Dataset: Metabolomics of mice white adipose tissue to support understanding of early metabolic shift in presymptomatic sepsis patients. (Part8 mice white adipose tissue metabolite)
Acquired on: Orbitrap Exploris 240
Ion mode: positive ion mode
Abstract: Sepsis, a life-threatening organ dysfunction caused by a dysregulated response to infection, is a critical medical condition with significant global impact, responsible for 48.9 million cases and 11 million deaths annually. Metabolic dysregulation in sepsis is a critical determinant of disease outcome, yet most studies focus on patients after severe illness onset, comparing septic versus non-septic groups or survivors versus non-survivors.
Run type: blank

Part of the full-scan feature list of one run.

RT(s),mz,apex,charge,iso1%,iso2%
573,269.209,2.8e5,-,-,-
573,280.225,2.4e5,-,-,-
573,441.189,9.0e4,-,-,-
574,484.384,4.7e5,-,-,-
574,528.411,3.4e5,-,-,-
574,456.291,1.8e5,-,-,-
574,601.440,1.7e5,-,-,-
574,434.276,1.3e5,-,-,-
574,200.128,9.5e4,-,-,-
574,261.243,8.2e4,-,-,-
575,115.039,1.4e5,-,-,-
575,188.128,8.5e4,-,-,-
575,380.337,6.5e4,-,-,-
575,600.468,5.0e5,1,39,-
575,313.236,1.2e5,-,-,-
575,379.306,9.4e4,-,-,-
575,236.072,9.3e4,-,-,-
575,535.335,8.8e4,-,-,-
575,411.262,8.7e4,-,-,-
576,408.253,1.4e5,-,-,-
577,468.788,1.2e5,-,-,-
577,724.451,4.4e5,1,35,-
577,341.172,2.1e5,-,-,-
577,298.274,1.9e5,-,-,-
577,644.494,1.9e5,-,-,-
577,235.206,1.1e5,-,-,-
577,120.102,9.7e4,-,-,-
577,105.070,9.2e4,-,-,-
577,298.311,9.2e4,-,-,-
577,272.258,9.0e4,-,-,-
577,213.185,7.0e4,-,-,-
578,433.274,4.2e5,2,49,-
578,579.427,2.0e5,2,56,-
578,280.264,1.0e5,-,-,-
578,293.209,9.0e4,-,-,-
578,143.070,8.9e4,-,-,-
578,197.154,7.4e4,-,-,-
578,289.274,6.4e4,-,-,-
579,320.243,2.1e5,-,-,-
579,241.216,2.0e5,-,-,-
579,548.452,8.4e4,-,-,-
579,237.185,8.1e4,-,-,-
579,281.210,6.4e4,-,-,-
579,387.274,2.1e5,-,-,-
579,452.280,1.9e5,-,-,-
579,768.478,1.7e5,-,-,-
579,298.347,1.5e5,-,-,-
579,115.038,1.1e5,-,-,-
579,491.307,1.1e5,-,-,-
579,291.195,7.0e4,-,-,-
580,395.277,1.9e5,-,-,-
580,355.285,1.7e5,-,-,-
580,149.961,9.3e4,-,-,-
580,190.988,8.0e4,-,-,-
580,225.185,7.3e4,-,-,-
580,593.442,2.6e5,1,31,-
580,227.164,2.2e5,-,-,-
580,366.777,1.1e5,-,-,-
580,443.241,9.9e4,-,-,-
580,532.710,7.5e4,-,-,-
580,257.247,7.2e4,-,-,-
580,163.075,7.2e4,-,-,-
581,375.290,4.5e5,2,64,-
581,397.304,4.1e5,2,47,-
581,325.178,2.2e5,-,-,-
581,585.362,2.0e5,-,-,-
581,199.133,2.0e5,-,-,-
581,139.112,1.8e5,-,-,-
581,121.101,1.5e5,-,-,-
581,332.279,1.2e5,-,-,-
581,357.300,1.0e5,-,-,-
581,497.309,9.6e4,-,-,-
581,446.801,8.8e4,-,-,-
581,440.268,8.5e4,-,-,-
581,237.221,8.4e4,-,-,-
581,564.359,8.2e4,-,-,-
581,143.107,7.5e4,-,-,-
581,265.216,7.0e4,-,-,-
582,301.216,1.4e5,-,-,-
582,557.915,1.2e5,-,-,-
582,415.211,8.9e4,-,-,-
582,193.122,7.9e4,-,-,-
582,637.468,7.5e4,-,-,-
582,197.117,7.4e4,-,-,-
582,193.970,7.3e4,-,-,-
582,694.497,8.9e4,-,-,-
582,244.191,8.9e4,-,-,-
582,199.126,7.1e4,-,-,-
583,540.332,3.6e5,1,43,-
583,593.944,1.9e5,-,-,-
583,419.818,1.5e5,2,79,-
583,513.322,1.0e5,-,-,-
583,441.298,9.3e4,-,-,-
583,229.143,9.1e4,-,-,-
583,675.419,8.8e4,-,-,-
584,441.330,1.7e5,-,-,-
584,463.343,1.2e5,-,-,-
584,70.073,1.2e5,-,-,-
584,337.272,9.7e4,-,-,-
584,528.768,9.1e4,-,-,-
584,183.138,8.7e4,-,-,-
584,135.117,8.1e4,-,-,-
584,218.212,7.9e4,-,-,-
584,131.070,7.6e4,-,-,-
584,144.066,7.5e4,-,-,-
584,496.306,2.5e5,-,-,-
584,557.414,1.9e5,-,-,-
584,177.112,1.8e5,-,-,-
584,129.055,1.0e5,-,-,-
584,267.231,1.0e5,-,-,-
584,84.044,7.4e4,-,-,-
585,372.347,3.3e5,-,-,-
585,449.318,2.6e5,-,-,-
585,394.330,1.5e5,-,-,-
585,71.049,1.2e5,-,-,-
585,465.291,7.5e4,-,-,-
585,187.133,7.4e4,-,-,-
585,125.032,7.2e4,-,-,-
586,331.889,7.8e4,-,-,-
586,526.431,8.4e4,-,-,-
586,380.301,6.7e4,-,-,-
587,446.802,7.6e4,-,-,-
588,343.295,1.9e5,-,-,-
588,267.194,1.7e5,-,-,-
588,115.039,1.5e5,-,-,-
588,99.080,8.3e4,-,-,-
588,160.982,5.4e4,-,-,-
589,227.201,2.9e5,-,-,-
589,406.120,2.4e5,-,-,-
589,244.227,1.6e5,-,-,-
589,609.881,8.8e4,-,-,-
589,291.195,7.9e4,-,-,-
589,397.292,6.9e4,-,-,-
589,193.970,6.6e4,-,-,-
589,246.243,6.6e4,-,-,-
589,257.247,6.1e4,-,-,-
589,355.286,5.7e4,-,-,-
590,209.190,1.5e5,-,-,-
590,233.190,8.3e4,-,-,-
590,255.158,7.6e4,-,-,-
590,572.433,7.2e4,-,-,-
590,549.507,6.4e4,-,-,-
590,408.348,6.3e4,-,-,-
590,67.054,5.9e4,-,-,-
590,369.384,6.5e4,-,-,-
590,154.123,5.8e4,-,-,-
591,299.222,1.2e5,-,-,-
591,469.295,9.0e4,-,-,-
591,564.359,8.5e4,-,-,-
592,383.141,1.8e5,-,-,-
592,240.232,1.2e5,-,-,-
592,315.134,8.1e4,-,-,-
592,98.079,8.1e4,-,-,-
592,313.177,7.7e4,-,-,-
592,113.096,7.2e4,-,-,-
592,207.174,7.2e4,-,-,-
592,172.170,6.5e4,-,-,-
592,269.174,5.8e4,-,-,-
592,427.378,5.5e4,-,-,-
592,571.429,2.4e5,-,-,-
592,214.217,2.2e5,-,-,-
592,213.185,8.0e4,-,-,-
592,288.290,7.2e4,-,-,-
592,97.101,6.3e4,-,-,-
593,535.400,1.7e5,2,49,-
593,301.238,1.5e5,-,-,-
593,189.112,1.4e5,-,-,-
593,394.352,7.6e4,-,-,-
594,535.335,9.3e4,-,-,-
594,512.795,8.1e4,-,-,-
594,637.468,7.0e4,-,-,-
594,229.143,7.0e4,-,-,-
594,347.125,7.0e4,-,-,-
594,675.419,6.6e4,-,-,-
594,215.126,5.9e4,-,-,-
594,384.838,5.5e4,-,-,-
595,289.237,1.6e5,-,-,-
595,168.102,6.0e4,-,-,-
596,311.220,1.2e5,-,-,-
596,253.946,6.3e4,-,-,-
596,241.143,6.3e4,-,-,-
596,355.245,6.0e4,-,-,-
596,571.931,1.5e5,-,-,-
596,256.300,7.1e4,-,-,-
596,658.474,6.7e4,-,-,-
596,88.022,6.2e4,-,-,-
597,333.264,9.4e4,-,-,-
597,158.962,7.8e4,-,-,-
597,70.065,7.6e4,-,-,-
597,556.442,7.2e4,-,-,-
597,376.820,6.8e4,-,-,-
597,440.267,6.3e4,-,-,-
598,285.242,3.2e5,-,-,-
598,329.211,2.0e5,1,28,-
598,276.290,1.6e5,-,-,-
598,243.195,1.4e5,-,-,-
598,356.352,1.4e5,-,-,-
598,570.421,1.2e5,-,-,-
598,127.112,1.1e5,-,-,-
598,614.448,1.0e5,-,-,-
598,356.247,1.0e5,-,-,-
598,513.387,1.2e5,-,-,-
598,557.348,1.0e5,-,-,-
598,225.185,8.4e4,-,-,-
598,295.226,8.1e4,-,-,-
598,242.284,7.3e4,-,-,-
599,526.395,1.3e5,-,-,-
599,269.211,9.5e4,-,-,-
599,481.817,7.2e4,-,-,-
599,477.802,7.0e4,-,-,-
599,119.086,6.4e4,-,-,-
599,284.267,6.0e4,-,-,-
600,371.101,3.2e5,1,27,-
600,480.157,3.1e5,1,42,-
600,297.083,3.0e5,-,-,-
600,445.120,2.7e5,1,40,-
600,223.064,1.9e5,-,-,-
600,167.055,1.7e5,-,-,-
600,482.369,1.3e5,-,-,-
600,438.342,1.0e5,-,-,-
600,579.361,9.6e4,-,-,-
600,394.316,7.2e4,-,-,-
600,207.159,6.7e4,-,-,-
600,535.335,8.7e4,-,-,-
600,326.147,6.5e4,-,-,-
600,270.279,5.7e4,-,-,-
601,624.236,8.8e4,-,-,-
601,495.224,8.6e4,-,-,-
601,491.374,8.1e4,-,-,-
601,206.988,7.1e4,-,-,-
601,701.409,6.9e4,-,-,-
601,284.331,5.4e4,-,-,-
602,587.868,6.7e4,-,-,-
602,684.297,5.7e4,-,-,-
602,193.159,5.3e4,-,-,-
602,261.242,8.1e4,-,-,-
602,397.271,7.7e4,-,-,-
602,384.838,7.4e4,-,-,-
602,192.008,7.3e4,-,-,-
602,507.793,6.1e4,-,-,-
602,647.560,5.8e4,-,-,-
603,367.251,1.9e5,-,-,-
603,400.342,1.4e5,-,-,-
603,380.337,8.1e4,-,-,-
603,150.112,6.1e4,-,-,-
604,294.240,2.6e5,-,-,-
604,358.241,1.5e5,-,-,-
604,348.275,8.2e4,-,-,-
604,127.075,7.8e4,-,-,-
604,653.406,7.6e4,-,-,-
604,700.262,6.1e4,-,-,-
604,121.954,6.0e4,-,-,-
604,125.107,5.7e4,-,-,-
604,353.230,3.5e5,1,19,-
604,564.359,6.8e4,-,-,-
604,199.133,6.1e4,-,-,-
604,177.956,6.0e4,-,-,-
604,313.178,5.8e4,-,-,-
604,285.206,5.5e4,-,-,-
605,309.240,1.2e5,-,-,-
605,398.232,1.0e5,-,-,-
605,637.468,6.8e4,-,-,-
605,521.773,6.3e4,-,-,-
606,549.416,2.1e5,-,-,-
606,354.270,8.3e4,-,-,-
606,601.374,6.3e4,-,-,-
606,200.165,5.5e4,-,-,-
606,301.237,9.6e4,-,-,-
606,253.180,7.9e4,-,-,-
606,237.185,7.2e4,-,-,-
607,619.528,7.6e4,-,-,-
607,287.269,7.4e4,-,-,-
607,143.107,7.1e4,-,-,-
607,185.154,6.7e4,-,-,-
608,549.918,1.5e5,-,-,-
608,526.431,7.7e4,-,-,-
608,207.174,7.2e4,-,-,-
608,183.138,8.0e4,-,-,-
608,229.143,7.2e4,-,-,-
608,307.225,6.6e4,-,-,-
608,467.875,6.5e4,-,-,-
608,257.248,6.2e4,-,-,-
608,628.382,5.8e4,-,-,-
608,155.047,5.6e4,-,-,-
609,360.362,1.9e5,-,-,-
609,168.102,9.1e4,-,-,-
609,323.916,7.4e4,-,-,-
609,213.160,7.1e4,-,-,-
609,440.268,6.6e4,-,-,-
609,135.102,5.5e4,-,-,-
610,250.214,1.8e5,-,-,-
610,239.200,6.9e4,-,-,-
610,256.300,6.5e4,-,-,-
610,241.143,5.8e4,-,-,-
610,631.392,8.9e4,-,-,-
610,522.753,7.2e4,-,-,-
610,237.148,5.1e4,-,-,-
611,133.959,6.2e4,-,-,-
611,187.096,6.1e4,-,-,-
611,495.224,5.6e4,-,-,-
612,321.240,1.3e5,-,-,-
612,615.455,7.7e4,-,-,-
612,246.178,7.3e4,-,-,-
612,87.086,7.0e4,-,-,-
612,469.361,6.8e4,-,-,-
612,215.164,6.1e4,-,-,-
612,196.126,5.9e4,-,-,-
612,313.274,4.7e5,1,21,-
612,103.075,6.9e4,-,-,-
612,397.272,6.7e4,-,-,-
612,125.032,6.6e4,-,-,-
612,313.178,6.0e4,-,-,-
612,700.427,5.2e4,-,-,-
613,152.969,6.6e4,-,-,-
613,491.309,8.4e4,-,-,-
613,285.298,7.6e4,-,-,-
613,131.070,7.0e4,-,-,-
613,300.290,6.9e4,-,-,-
613,119.086,6.0e4,-,-,-
613,129.048,5.1e4,-,-,-
614,387.322,1.6e5,-,-,-
614,542.426,1.2e5,-,-,-
614,96.044,7.8e4,-,-,-
614,123.055,7.2e4,-,-,-
614,315.134,7.0e4,-,-,-
614,283.225,6.9e4,-,-,-
614,197.117,6.9e4,-,-,-
614,215.126,6.8e4,-,-,-
614,631.894,6.0e4,-,-,-
614,193.159,5.6e4,-,-,-
614,288.290,5.0e4,-,-,-
615,498.400,1.0e5,-,-,-
615,716.437,7.9e4,-,-,-
615,229.143,7.6e4,-,-,-
615,287.149,6.8e4,-,-,-
615,130.123,5.8e4,-,-,-
616,454.374,1.1e5,-,-,-
616,691.350,1.0e5,-,-,-
616,427.210,8.9e4,-,-,-
616,383.246,8.7e4,-,-,-
616,318.264,7.5e4,-,-,-
616,331.889,7.2e4,-,-,-
616,254.248,6.6e4,-,-,-
616,423.274,6.3e4,-,-,-
617,320.316,2.3e5,-,-,-
617,303.289,1.9e5,-,-,-
617,394.214,1.4e5,-,-,-
617,400.273,8.4e4,-,-,-
617,401.128,8.3e4,-,-,-
617,507.794,8.0e4,-,-,-
617,225.185,7.2e4,-,-,-
617,67.054,6.5e4,-,-,-
617,385.154,3.5e5,-,-,-
617,587.868,1.0e5,-,-,-
617,609.881,9.6e4,-,-,-
617,109.065,9.3e4,-,-,-
617,410.347,9.1e4,-,-,-
617,760.584,9.1e4,-,-,-
617,139.075,8.4e4,-,-,-
617,557.348,7.7e4,-,-,-
617,319.284,7.6e4,-,-,-
617,206.988,7.5e4,-,-,-
617,672.411,6.9e4,-,-,-
617,308.279,6.0e4,-,-,-
618,305.269,1.5e5,-,-,-
618,311.295,1.4e5,-,-,-
618,281.210,8.9e4,-,-,-
618,187.133,8.1e4,-,-,-
618,154.123,8.0e4,-,-,-
618,135.080,7.9e4,-,-,-
618,97.101,7.7e4,-,-,-
618,143.070,7.6e4,-,-,-
618,549.507,6.2e4,-,-,-
618,150.112,5.9e4,-,-,-
618,199.126,5.8e4,-,-,-
618,195.101,5.6e4,-,-,-
619,283.263,3.6e5,-,-,-
619,325.235,2.3e5,-,-,-
619,158.962,8.8e4,-,-,-
619,193.970,8.1e4,-,-,-
619,85.101,6.9e4,-,-,-
619,237.185,6.9e4,-,-,-
619,326.269,6.8e4,-,-,-
619,230.890,6.1e4,-,-,-
619,467.301,6.1e4,-,-,-
619,177.956,5.8e4,-,-,-
619,278.247,8.0e4,-,-,-
619,303.253,7.7e4,-,-,-
619,139.112,7.5e4,-,-,-
619,172.170,7.4e4,-,-,-
619,133.959,7.0e4,-,-,-
619,380.337,6.8e4,-,-,-
620,265.253,7.4e4,-,-,-
620,518.813,6.8e4,-,-,-
620,384.838,6.3e4,-,-,-
620,135.102,5.9e4,-,-,-
620,361.222,5.7e4,-,-,-
621,495.224,8.2e4,-,-,-
621,253.143,8.1e4,-,-,-
621,637.468,7.5e4,-,-,-
